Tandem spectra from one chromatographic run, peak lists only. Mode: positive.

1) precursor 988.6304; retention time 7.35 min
123.0404 3
137.0554 2
181.0859 2
195.0964 2
197.0801 3
209.0792 2
211.0940 3
251.1304 2
253.1035 2
253.1425 2
255.1196 2
267.1228 2
269.1314 2
271.1147 2
297.1255 2
309.1593 2
471.2236 2
499.2548 2
932.5630 2
985.6624 2
986.6152 14
988.6306 100

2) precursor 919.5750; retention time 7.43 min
123.0441 1
137.0589 1
195.1017 1
197.0832 1
255.1210 1
267.1218 1
863.5096 3
864.5161 1
919.5751 100

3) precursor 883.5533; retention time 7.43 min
123.0423 1
137.0575 1
193.0875 1
195.0978 1
197.0794 1
209.0805 1
237.1108 1
253.1053 1
255.1225 1
439.1974 1
455.2264 1
827.4949 2
828.4958 2
881.5371 1
883.5533 100

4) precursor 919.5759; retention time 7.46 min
863.5104 2
864.5162 1
919.5749 100

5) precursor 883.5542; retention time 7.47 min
123.0426 2
137.0574 2
153.0520 1
195.1014 1
197.0781 1
221.1162 1
235.0941 1
237.1135 1
251.1273 1
253.1077 2
269.1385 2
295.1505 1
325.1652 1
369.1928 1
443.2205 1
467.2255 1
469.2418 1
479.2687 1
827.4965 3
828.5007 1
881.5456 2
883.5548 100

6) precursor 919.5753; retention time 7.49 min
266.1507 1
279.1582 1
863.5136 3
864.5176 1
916.6095 1
917.6195 1
919.5757 100

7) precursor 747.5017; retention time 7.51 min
123.0421 2
137.0559 1
181.0848 1
195.0997 2
197.0791 3
209.0811 1
223.0943 1
251.1271 1
255.1214 2
311.1488 1
313.1633 1
329.1593 2
369.1892 1
385.1884 2
387.2037 2
636.4064 1
688.5151 3
689.5232 2
691.4394 4
692.4440 1
745.4883 12
747.5033 100

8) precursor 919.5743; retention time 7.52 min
123.0418 1
197.0791 1
279.1592 1
863.5128 3
864.5154 2
916.6113 2
917.6098 1
919.5739 100

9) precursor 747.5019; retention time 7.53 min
123.0421 3
137.0590 1
181.0842 1
195.0984 1
197.0792 2
223.0955 1
237.1095 1
255.1241 2
267.1182 1
311.1476 1
329.1570 1
385.1848 1
387.1989 1
415.1914 1
443.2206 1
455.2205 1
688.5156 2
689.4227 1
691.4384 3
692.4401 1
745.4864 11
747.5010 100

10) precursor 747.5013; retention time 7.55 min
123.0422 3
137.0576 3
179.0712 1
181.0844 2
183.0613 1
195.0991 2
197.0792 1
211.0941 1
223.0962 2
237.1115 1
255.1187 2
269.1342 1
329.1601 2
341.1567 1
385.1797 2
387.1984 2
403.1874 1
427.1930 1
691.4357 3
692.4444 1
745.4890 9
747.5004 100

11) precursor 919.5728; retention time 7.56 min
181.0862 2
207.0995 2
223.0932 3
237.1095 4
253.1048 3
255.1240 3
267.1209 4
269.1390 3
279.1205 2
311.1492 2
321.1676 2
353.1871 3
355.1718 2
385.1818 3
443.2267 3
471.2181 3
487.2305 2
501.2237 2
863.5223 3
916.6065 10
917.6140 8
919.5751 100

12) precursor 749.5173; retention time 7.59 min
123.0414 2
137.0559 1
183.0645 1
193.0835 1
195.0991 2
197.0787 2
209.0784 2
235.1315 1
255.1225 2
279.1565 2
313.1671 1
329.1575 2
385.1852 1
387.1999 2
691.4443 2
693.4670 3
694.4576 1
746.4974 2
747.3777 1
747.4158 1
747.5027 40
749.5172 100

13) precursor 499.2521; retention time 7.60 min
121.0635 29
123.0426 100
137.0576 45
179.0697 33
181.0847 51
183.0651 32
195.0981 43
197.0799 24
209.0807 38
235.1287 21
237.1109 64
253.1043 35
255.1206 56
267.1233 24
293.1398 23
295.1508 42
297.1295 22
309.1656 22
311.1468 23
367.1737 20
369.1879 23
499.2517 24

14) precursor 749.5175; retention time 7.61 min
123.0414 3
137.0578 1
181.0831 1
195.1019 1
197.0796 1
209.0798 1
223.0939 1
237.1110 1
251.0905 4
253.1020 1
255.1220 2
269.1037 2
329.1557 1
385.1853 2
387.1946 1
575.3632 1
635.3802 1
687.4793 2
693.4562 4
747.3889 1
747.5005 37
749.5170 100

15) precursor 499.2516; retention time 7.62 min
121.0621 25
123.0424 100
137.0567 29
179.0710 26
181.0842 90
183.0649 21
193.0843 36
195.1002 55
197.0803 54
209.0796 33
221.1159 22
223.0954 34
235.1324 26
237.1124 53
251.0888 22
251.1261 35
253.1062 27
255.1197 34
295.1525 44
309.1651 24
369.1884 22
499.2534 26

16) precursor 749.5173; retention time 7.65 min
123.0407 1
193.0838 1
195.1013 1
197.0813 2
205.0861 3
237.1101 2
251.0922 14
252.0965 3
255.1201 2
269.1019 3
385.1823 2
387.1956 2
575.3556 3
635.3760 3
687.4802 4
688.5096 3
689.5142 1
693.4545 4
694.4545 1
746.5513 1
747.5015 45
749.5174 100

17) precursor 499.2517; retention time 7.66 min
121.0619 51
123.0415 97
137.0573 49
163.0732 30
179.0672 31
181.0838 100
183.0643 43
195.1005 36
197.0786 30
209.0797 57
223.0955 57
237.1113 44
239.1279 28
251.1261 60
255.1213 65
267.1233 29
295.1501 48
309.1696 39
369.1854 31
497.2380 32
497.2712 39
499.2480 31

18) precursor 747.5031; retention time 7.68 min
123.0435 5
137.0582 3
181.0817 3
187.0764 3
197.0796 3
205.0884 4
223.0963 4
233.0825 8
251.0920 23
269.1035 28
270.1071 4
385.1837 3
575.3564 5
576.3599 3
635.3785 5
684.5206 4
687.4824 19
688.4872 7
693.4570 3
744.5394 21
745.5443 14
747.5039 100

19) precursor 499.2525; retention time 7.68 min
121.0628 25
123.0423 100
137.0569 27
165.0523 14
179.0702 18
179.1047 22
181.0848 53
183.0654 17
193.0845 17
195.1003 35
197.0789 16
209.0786 31
223.0951 28
235.1307 20
237.1102 36
251.1261 26
253.1066 23
255.1228 48
267.1211 22
295.1519 16
369.1885 15
497.2425 16

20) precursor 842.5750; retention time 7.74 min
123.0421 5
181.0848 2
195.0991 3
197.0782 2
209.0806 3
237.1117 2
253.1033 2
272.1670 2
295.1533 3
300.1599 3
318.1728 4
328.1599 3
346.1653 14
347.1705 2
364.1747 7
439.2321 2
467.2269 2
670.4360 3
730.4481 3
782.5545 9
783.5578 5
842.5755 100

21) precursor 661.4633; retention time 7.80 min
123.0421 5
137.0570 4
179.0686 5
181.0843 5
195.0990 4
197.0786 4
207.0658 7
209.0776 4
225.0759 39
226.0787 7
255.1184 5
329.1554 4
377.1930 4
489.3201 14
490.3218 6
546.3798 6
549.3383 14
601.4419 15
602.4468 6
658.4991 23
659.5037 17
661.4631 100

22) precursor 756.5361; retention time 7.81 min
123.0428 3
137.0579 3
181.0850 2
195.0992 3
209.0765 3
237.1079 3
253.1055 2
255.1222 3
256.1327 3
267.1220 3
274.1436 2
292.1522 2
302.1384 3
320.1492 20
321.1481 3
399.1987 2
472.2662 2
584.3929 6
644.4128 4
696.5163 12
697.5222 5
756.5362 100

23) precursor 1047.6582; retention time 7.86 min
123.0440 2
137.0575 2
197.0789 2
209.0783 2
237.1053 1
253.1070 1
279.1316 1
283.1279 1
293.1438 1
391.2094 1
493.2304 1
509.2380 1
511.2217 1
555.2686 1
558.3267 1
756.5424 2
991.5909 2
992.6015 1
993.6241 1
1044.6909 1
1045.7152 1
1047.6564 100

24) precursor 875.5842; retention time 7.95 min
123.0426 2
137.0562 2
181.0854 1
193.0806 1
195.1003 2
197.0789 2
209.0772 2
221.1191 1
239.0903 1
251.1262 1
255.1193 1
269.1367 1
325.1587 2
327.1450 2
329.1568 2
443.1877 1
457.2019 1
575.4315 2
819.5315 3
873.4417 1
873.5713 12
875.5834 100

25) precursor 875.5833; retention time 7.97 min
123.0436 2
153.0519 1
181.0843 1
183.0654 1
195.1005 1
197.0792 2
209.0788 1
211.0953 2
255.1201 2
267.1213 1
311.1517 2
325.1635 2
329.1573 1
397.1794 1
399.2083 1
443.2293 1
459.2170 2
819.5280 1
820.5277 1
873.5679 8
873.6363 2
875.5838 100

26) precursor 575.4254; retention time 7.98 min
122.0946 35
123.0426 90
137.0567 38
181.0836 96
183.0631 29
193.0859 33
195.0995 63
197.0785 76
209.0768 31
211.0927 30
223.0948 38
235.1313 29
251.1249 29
255.1201 40
313.1625 28
329.1597 84
463.3036 31
572.5115 100
573.2886 60
573.3663 30
573.4236 53
573.4985 46

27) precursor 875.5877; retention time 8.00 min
123.0442 3
137.0575 3
179.0685 2
193.0887 3
195.0994 6
209.0765 3
235.1348 2
253.1053 2
255.1204 3
267.1198 3
269.1374 2
283.1183 2
293.1374 3
311.1449 3
385.1821 2
425.2110 2
443.2166 2
517.2604 2
819.5275 3
873.4475 2
873.5731 11
875.5864 100

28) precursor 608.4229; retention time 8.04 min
123.0433 22
137.0584 10
193.0858 15
195.1035 7
197.0811 8
209.0781 8
237.1114 11
249.1144 6
251.0937 7
255.1226 15
263.1281 6
277.1440 7
293.1374 6
295.1523 9
305.1388 8
307.1566 8
323.1477 6
325.1658 7
337.1650 7
605.4250 21
606.4377 11
608.4228 100

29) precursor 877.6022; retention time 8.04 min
123.0417 3
137.0600 1
138.0641 1
164.0808 1
181.0856 1
195.1026 1
237.1105 1
251.1282 1
253.1055 1
255.1188 1
285.1321 1
311.1487 1
385.1832 1
441.2073 1
443.2206 1
459.2430 1
483.2640 1
821.5389 1
874.5796 2
875.4630 1
875.5847 35
877.6016 100

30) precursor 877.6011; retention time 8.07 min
123.0422 2
181.0858 2
197.0763 2
223.0946 1
237.1113 1
253.1034 1
255.1212 2
293.1358 1
323.1132 1
369.1899 1
385.1774 1
425.2094 1
441.2064 1
445.2398 1
459.2229 2
475.2188 1
559.2696 1
819.5240 1
821.5436 2
874.6259 2
875.5889 28
877.6013 100

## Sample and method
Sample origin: Coniochaeta luteoviridis
MS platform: impact HD
Study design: Diverse fungal isolates were grown on a Cheerios-based medium and their extracts profiled by LC-MS/MS for GNPS molecular networking. Runs include fungal samples, medium controls, blanks and pooled QC.
Preparation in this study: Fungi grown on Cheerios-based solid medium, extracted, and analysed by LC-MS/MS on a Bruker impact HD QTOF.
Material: fungal culture extract
Medium: Cheerios-based medium
Project: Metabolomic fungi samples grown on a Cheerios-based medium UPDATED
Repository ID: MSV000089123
